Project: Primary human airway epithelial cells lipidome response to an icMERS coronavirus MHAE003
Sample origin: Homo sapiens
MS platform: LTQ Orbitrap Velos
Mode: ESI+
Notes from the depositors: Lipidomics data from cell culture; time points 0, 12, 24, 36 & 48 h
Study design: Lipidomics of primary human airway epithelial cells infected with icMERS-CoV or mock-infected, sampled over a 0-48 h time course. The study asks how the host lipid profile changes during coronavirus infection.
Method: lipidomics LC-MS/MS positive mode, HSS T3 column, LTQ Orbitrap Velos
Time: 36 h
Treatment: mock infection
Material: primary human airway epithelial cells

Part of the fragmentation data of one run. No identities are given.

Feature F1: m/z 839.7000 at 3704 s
184.086  10000, 470.684  710, 780.707  4419, 821.810  3713

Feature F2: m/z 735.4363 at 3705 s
184.064  4019, 322.022  2408, 361.409  3750, 379.389  10000, 592.687  567, 593.662  2917
594.674  944, 615.619  404, 637.706  1204, 689.621  2339, 690.612  2856, 716.798  1080
718.256  4670

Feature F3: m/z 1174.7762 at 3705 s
1012.925  10000, 1014.022  1983

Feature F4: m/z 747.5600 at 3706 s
184.031  5493, 184.956  1013, 605.711  986, 606.686  10000, 689.693  439, 691.716  432
714.288  553, 728.982  483, 729.914  1681

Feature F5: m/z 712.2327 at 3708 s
266.284  1544, 294.315  10000, 295.319  1703, 352.395  619, 610.551  669, 676.696  444

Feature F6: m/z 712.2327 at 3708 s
294.282  10000, 295.324  2409, 352.407  1713, 430.228  1263, 537.628  1300, 581.794  1032
595.815  1603, 596.760  1057, 610.667  4251, 656.677  2233, 657.612  2917, 666.960  1368
667.702  2652, 668.632  1106, 676.789  8618, 677.850  4969, 694.830  6847, 695.803  6973

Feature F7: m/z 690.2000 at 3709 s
345.096  693, 357.127  509, 358.230  493, 359.126  841, 430.221  413, 431.174  1870
432.193  2275, 433.173  4490, 434.168  2321, 435.165  1862, 633.576  10000, 634.575  8848
671.760  430, 672.800  489

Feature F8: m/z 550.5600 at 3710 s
123.155  589, 137.140  649, 221.218  839, 239.298  4969, 493.655  531, 494.703  1254
495.497  830, 514.662  444, 515.698  852, 518.766  640, 522.705  650, 532.650  4776
533.668  10000

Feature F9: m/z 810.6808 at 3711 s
146.982  2891, 184.073  6626, 207.998  1245, 264.268  1433, 605.544  871, 626.585  1207
627.588  10000, 751.584  3438

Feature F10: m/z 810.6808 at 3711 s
627.786  687, 630.660  2693, 648.756  626, 750.716  892, 751.691  10000, 792.783  7031

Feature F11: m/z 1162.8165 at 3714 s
264.228  1568, 505.454  1303, 644.715  1307, 646.715  2164, 656.717  1704, 657.779  6551
658.767  3635, 659.715  1443, 674.717  2564, 675.727  5803, 676.867  2772, 790.906  1511
820.127  1859, 913.791  1419, 1000.929  10000, 1051.315  2885, 1134.428  1537, 1145.035  7686

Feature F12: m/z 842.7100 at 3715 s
184.062  1261, 657.666  10000, 680.775  3030, 824.891  403

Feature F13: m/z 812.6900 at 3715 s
184.148  5229, 208.099  1648, 469.108  1092, 481.791  762, 520.629  944, 598.858  732
618.771  831, 627.738  2466, 633.152  953, 671.713  10000, 700.789  780, 725.638  1293
736.115  791, 753.020  1240, 753.860  2166, 793.788  970, 794.894  5537, 795.989  901

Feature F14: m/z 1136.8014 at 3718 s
264.285  734, 630.760  4104, 631.827  5684, 632.772  8169, 633.708  763, 634.801  1207
648.721  3774, 649.800  6323, 650.859  10000, 792.739  869, 794.010  1099, 812.093  1713
949.309  1185, 973.933  981, 974.934  4641, 1024.960  1715, 1078.899  739, 1119.106  3237

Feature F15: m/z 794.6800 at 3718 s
252.269  1218, 253.272  1003, 264.269  10000, 265.272  9517, 266.275  2612, 282.279  1155
283.283  1212, 614.615  497, 616.631  795, 632.625  524

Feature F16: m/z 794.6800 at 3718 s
264.321  3149, 265.332  3157, 266.332  1049, 602.794  439, 612.786  1404, 613.812  3691
614.762  10000, 615.744  754, 616.773  1583, 631.794  1040, 632.758  2969

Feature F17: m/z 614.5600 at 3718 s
264.269  4641, 265.272  4194, 266.286  3181, 292.300  2954, 325.366  3461, 353.397  4097
371.371  3028, 380.425  2516, 381.429  4827, 398.399  3005, 399.402  6537, 409.459  2424
426.430  2982, 427.434  10000, 428.437  4281, 455.465  4298, 595.621  2666, 596.630  2060

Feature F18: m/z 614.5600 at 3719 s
264.292  1470, 265.302  1303, 292.347  661, 313.354  565, 370.458  805, 371.457  1778
399.465  2647, 400.467  563, 410.691  484, 428.524  1050, 483.678  925, 577.869  526
579.708  3063, 580.745  468, 595.785  10000, 596.769  6871, 597.720  2275

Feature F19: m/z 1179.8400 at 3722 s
498.505  8120, 568.749  10000, 570.303  5464, 615.210  7705, 652.737  6060, 701.869  5801
816.962  5527, 842.768  6035, 938.640  5908, 995.101  8208, 1018.882  6704, 1069.068  7964
1088.052  9800, 1151.082  5947, 1153.806  7529, 1162.955  5923, 1163.989  6157, 1171.408  9180

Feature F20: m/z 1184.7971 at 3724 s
1022.913  10000, 1023.918  2214

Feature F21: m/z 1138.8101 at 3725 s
552.547  1479, 556.540  2720, 616.720  1319, 620.917  1265, 634.856  5414, 650.623  1323
652.843  2870, 700.766  1329, 734.855  1479, 749.827  1844, 1027.202  1869, 1037.239  1645
1041.474  1448, 1063.278  1116, 1065.102  1128, 1103.200  2661, 1121.084  10000, 1121.943  1406

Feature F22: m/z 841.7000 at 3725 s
184.062  10000, 185.019  2318, 186.042  623, 655.885  482, 656.710  2223, 782.863  684
783.838  634, 823.836  4084

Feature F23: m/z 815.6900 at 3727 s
184.027  10000, 184.996  1062, 630.619  526, 797.801  1793

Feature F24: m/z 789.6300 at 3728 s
184.104  10000, 185.069  1398, 604.691  3259, 771.944  1592

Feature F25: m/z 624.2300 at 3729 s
149.045  3653, 167.055  1119, 221.084  10000, 225.043  6620, 239.095  6966, 281.051  1826
295.103  7069, 299.061  3493, 313.113  1158, 355.069  851, 369.121  3162, 605.644  1170
606.653  437

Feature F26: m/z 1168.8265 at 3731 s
582.518  1216, 605.704  1015, 632.865  1083, 633.790  909, 665.002  862, 666.881  894
682.765  3691, 844.735  1677, 899.219  893, 1005.766  1017, 1006.944  2864, 1008.026  882
1023.211  1188, 1037.070  1651, 1056.061  1098, 1088.259  10000, 1151.145  4078, 1151.793  1016

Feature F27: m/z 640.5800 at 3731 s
228.232  869, 242.248  1111, 256.263  806, 264.268  4409, 292.300  1583, 296.331  7373
366.374  930, 424.451  791, 438.467  989, 450.503  1685, 464.519  2031, 478.538  781
482.493  3369, 496.509  8770, 510.524  10000, 524.540  6460, 538.555  2537, 622.650  1838

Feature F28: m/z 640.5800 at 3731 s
292.351  554, 339.369  460, 340.364  762, 341.394  546, 524.666  2122, 538.702  941
604.802  537, 605.715  948, 621.900  1158, 622.800  10000, 623.675  1544

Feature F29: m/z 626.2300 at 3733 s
149.045  6309, 167.055  2305, 221.084  10000, 222.084  2435, 223.080  3743, 225.043  7759
226.043  2393, 227.039  3750, 239.095  6523, 240.095  1703, 241.091  2456, 281.051  1552
295.103  3340, 296.104  1737, 297.101  2313, 299.061  3330, 301.059  2057, 371.119  1565

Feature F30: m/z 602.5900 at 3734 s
264.328  7866, 282.288  665, 572.797  1595, 584.692  10000
